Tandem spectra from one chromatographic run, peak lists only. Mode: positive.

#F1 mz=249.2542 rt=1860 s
118.1349/30
132.1675/100
161.0986/1
189.1635/2
191.2052/1
203.1550/2
205.0369/1
207.0917/2
213.1056/1
221.2194/1
231.1566/10

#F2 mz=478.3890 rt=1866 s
347.3074/10
365.1790/7
379.2349/7
391.1911/14
393.2099/17
415.4203/8
418.0529/37
419.1730/38
420.2254/14
421.2980/22
434.2920/13
435.2837/11
437.2470/7
442.4164/11
443.2795/18
459.5295/26
460.3858/72
461.2964/100

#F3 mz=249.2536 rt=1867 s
118.1608/100
118.9494/1
135.1043/2
161.1986/3
173.0779/1
176.0955/2
179.1782/2
185.1994/1
187.2203/2
189.2236/7
191.2336/4
203.2604/8
205.0816/2
207.1015/7
208.0207/1
221.2240/7
231.1616/41
232.0972/4

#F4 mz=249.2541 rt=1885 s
118.1187/30
132.1205/100
189.1050/2
191.1094/1
193.2045/1
203.1920/1
207.1893/1
213.2702/1
231.1319/11
232.0926/1

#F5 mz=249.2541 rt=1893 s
118.1268/27
132.0941/100
189.1687/1
191.1861/1
203.1377/3
207.1337/2
221.2803/1
231.2014/10

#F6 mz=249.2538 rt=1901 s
118.1551/27
132.1601/100
189.1100/2
191.1800/1
203.1721/2
205.2078/1
207.1978/2
231.1837/11
249.2578/8

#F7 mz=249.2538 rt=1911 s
118.1591/27
132.1601/100
189.1369/3
191.1335/1
203.2448/2
205.0122/1
207.1321/1
221.2387/1
231.1770/11

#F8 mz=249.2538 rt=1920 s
118.1498/28
132.1420/100
189.1392/3
191.1646/1
203.1833/2
205.1661/1
207.1215/2
221.2295/1
231.1563/13
232.1460/1

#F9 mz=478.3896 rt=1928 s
307.2671/7
348.2870/8
365.1968/11
391.2383/7
393.2163/14
416.3361/8
417.5031/14
418.2790/31
419.1948/31
420.2976/15
421.2988/13
434.3712/9
435.2203/7
443.2371/21
459.4669/18
460.4393/81
461.3143/100
469.3112/9

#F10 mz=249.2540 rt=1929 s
118.1429/24
132.1326/100
189.0955/2
191.1521/1
203.1689/2
207.1007/1
221.1167/1
231.1500/13

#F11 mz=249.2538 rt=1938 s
118.1015/27
132.0932/100
189.0659/2
191.1621/2
203.2194/2
207.0814/2
221.2505/2
231.1626/13
232.1880/1

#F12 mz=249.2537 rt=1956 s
132.1174/100
189.1171/3
191.0435/1
203.1604/2
207.1465/2
231.1956/12

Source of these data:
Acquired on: LTQ Velos ETD
Method: LC-MS/MS lipidomics positive mode
Run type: blank
Data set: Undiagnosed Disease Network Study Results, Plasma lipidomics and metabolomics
